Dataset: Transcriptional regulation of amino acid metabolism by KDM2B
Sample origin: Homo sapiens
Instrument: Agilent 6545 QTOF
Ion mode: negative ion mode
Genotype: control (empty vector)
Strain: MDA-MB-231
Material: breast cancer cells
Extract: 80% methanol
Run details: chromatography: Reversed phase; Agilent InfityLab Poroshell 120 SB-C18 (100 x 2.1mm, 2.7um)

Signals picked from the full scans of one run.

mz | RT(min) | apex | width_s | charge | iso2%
207.8359 | 2.90 | 1.7e5 | 10 | - | -
162.0219 | 2.91 | 3.7e5 | 5 | - | -
144.0654 | 2.91 | 2.5e5 | 5 | - | -
334.0710 | 2.91 | 7.4e4 | 5 | - | -
221.8509 | 2.92 | 1.1e5 | 22 | - | -
247.0388 | 2.93 | 1.4e5 | 9 | - | -
335.0604 | 2.95 | 4.7e5 | 4 | 1 | -
325.0313 | 2.95 | 1.8e5 | 4 | 1 | 28
194.0345 | 2.95 | 1.5e5 | 49 | - | -
211.8732 | 2.95 | 6.2e4 | 69 | - | -
535.1533 | 2.96 | 3.6e5 | 4 | 1 | 4
313.0786 | 2.96 | 2.2e5 | 4 | 1 | -
343.0888 | 2.96 | 1.9e5 | 4 | 1 | -
298.0694 | 2.96 | 1.8e5 | 5 | 1 | -
365.0502 | 2.96 | 1.6e5 | 4 | - | -
571.1297 | 2.96 | 9.3e4 | 4 | 1 | 36
330.0692 | 2.96 | 8.1e4 | 4 | - | -
413.0039 | 2.96 | 5.4e4 | 4 | - | -
557.1351 | 2.96 | 5.3e4 | 4 | - | -
259.1299 | 2.97 | 4.8e5 | 5 | 1 | -
129.0181 | 2.97 | 2.6e5 | 4 | - | -
302.0658 | 2.97 | 1.1e5 | 4 | - | -
447.1181 | 2.97 | 8.7e4 | 6 | 1 | -
550.1659 | 2.97 | 6.2e4 | 4 | - | -
318.0603 | 2.98 | 2.9e5 | 4 | 1 | 24
328.0900 | 2.98 | 2.5e5 | 4 | 1 | -
207.9305 | 2.98 | 1.4e5 | 4 | - | -
350.0712 | 2.98 | 7.1e4 | 4 | - | -
360.0715 | 3.00 | 3.6e5 | 4 | 1 | -
517.1359 | 3.00 | 1.3e5 | 4 | 1 | -
409.8967 | 3.00 | 1.2e5 | 5 | 1 | 93
532.1466 | 3.00 | 5.3e4 | 4 | - | -
147.0096 | 3.01 | 1.3e5 | 8 | - | -
307.0138 | 3.01 | 1.3e5 | 6 | - | -
460.1151 | 3.01 | 1.1e5 | 4 | 1 | -
682.1287 | 3.01 | 1.1e5 | 12 | 1 | -
686.1002 | 3.01 | 1.0e5 | 6 | 1 | -
123.0073 | 3.01 | 9.5e4 | 353 | - | -
376.0659 | 3.01 | 7.4e4 | 5 | - | -
275.0512 | 3.01 | 6.2e4 | 5 | - | -
499.1168 | 3.02 | 3.6e5 | 4 | 1 | 7
281.0447 | 3.02 | 2.9e5 | 4 | - | -
317.0419 | 3.02 | 2.4e5 | 5 | - | -
347.0314 | 3.02 | 1.7e5 | 5 | 1 | -
363.0482 | 3.02 | 1.3e5 | 5 | 1 | -
187.1081 | 3.02 | 7.8e4 | 4 | - | -
335.0669 | 3.02 | 6.9e4 | 3 | - | -
265.0496 | 3.02 | 5.5e4 | 4 | - | -
475.1256 | 3.02 | 5.0e4 | 4 | - | -
257.0409 | 3.02 | 4.9e4 | 5 | - | -
309.0105 | 3.02 | 4.8e4 | 4 | - | -
449.1041 | 3.03 | 8.9e4 | 5 | 1 | -
171.0399 | 3.03 | 7.7e4 | 5 | - | -
489.1296 | 3.03 | 7.6e4 | 5 | 1 | -
245.1139 | 3.03 | 7.5e4 | 5 | - | -
224.0229 | 3.04 | 4.6e5 | 5 | - | -
158.0447 | 3.04 | 3.2e5 | 5 | - | -
228.0097 | 3.04 | 3.1e5 | 6 | 1 | 36
306.0264 | 3.04 | 2.9e5 | 5 | - | -
290.0101 | 3.04 | 2.5e5 | 5 | - | -
356.8688 | 3.04 | 2.1e5 | 7 | 1 | 14
218.0295 | 3.04 | 1.7e5 | 5 | - | -
296.0250 | 3.04 | 1.6e5 | 5 | - | -
160.0605 | 3.04 | 1.5e5 | 5 | - | -
255.0290 | 3.04 | 1.2e5 | 5 | - | -
464.0769 | 3.04 | 1.0e5 | 4 | 1 | -
190.0008 | 3.04 | 1.0e5 | 60 | - | -
276.0352 | 3.04 | 9.2e4 | 5 | - | -
240.0179 | 3.04 | 7.6e4 | 5 | - | -
320.8917 | 3.04 | 7.3e4 | 7 | - | -
222.0070 | 3.04 | 5.7e4 | 3 | - | -
217.0328 | 3.04 | 5.2e4 | 5 | - | -
407.0562 | 3.06 | 1.6e5 | 4 | 1 | -
281.9297 | 3.06 | 4.9e4 | 5 | - | -
174.0760 | 3.07 | 1.2e5 | 3 | - | -
291.9587 | 3.07 | 8.6e4 | 6 | - | -
290.9503 | 3.07 | 6.2e4 | 5 | - | -
321.9915 | 3.07 | 5.1e4 | 6 | - | -
221.9019 | 3.07 | 5.0e4 | 6 | - | -
176.0239 | 3.08 | 2.4e5 | 5 | - | -
428.2147 | 3.10 | 5.6e4 | 4 | 1 | -
201.1233 | 3.11 | 3.3e5 | 4 | - | -
360.0876 | 3.11 | 2.8e5 | 4 | 1 | 3
373.1004 | 3.12 | 1.5e5 | 4 | 1 | 7
222.0436 | 3.12 | 1.4e5 | 4 | - | -
251.1035 | 3.12 | 1.1e5 | 3 | - | -
176.0361 | 3.12 | 2.6e5 | 10 | - | -
237.0915 | 3.12 | 1.1e5 | 4 | - | -
418.0923 | 3.17 | 5.9e4 | 4 | 1 | -
92.9264 | 3.18 | 1.0e5 | 20 | - | -
213.8883 | 3.18 | 6.9e4 | 40 | - | -
209.8332 | 3.18 | 5.9e4 | 40 | - | -
142.0497 | 3.20 | 2.5e5 | 5 | - | -
396.0535 | 3.21 | 8.5e4 | 4 | 1 | 8
130.0497 | 3.21 | 7.3e4 | 110 | - | -
308.1254 | 3.23 | 2.3e5 | 3 | 1 | -
200.0556 | 3.24 | 1.8e5 | 5 | 1 | -
187.1079 | 3.25 | 2.8e5 | 4 | - | -
328.0451 | 3.25 | 1.8e5 | 4 | 1 | -
519.0839 | 3.25 | 1.3e5 | 4 | 1 | -
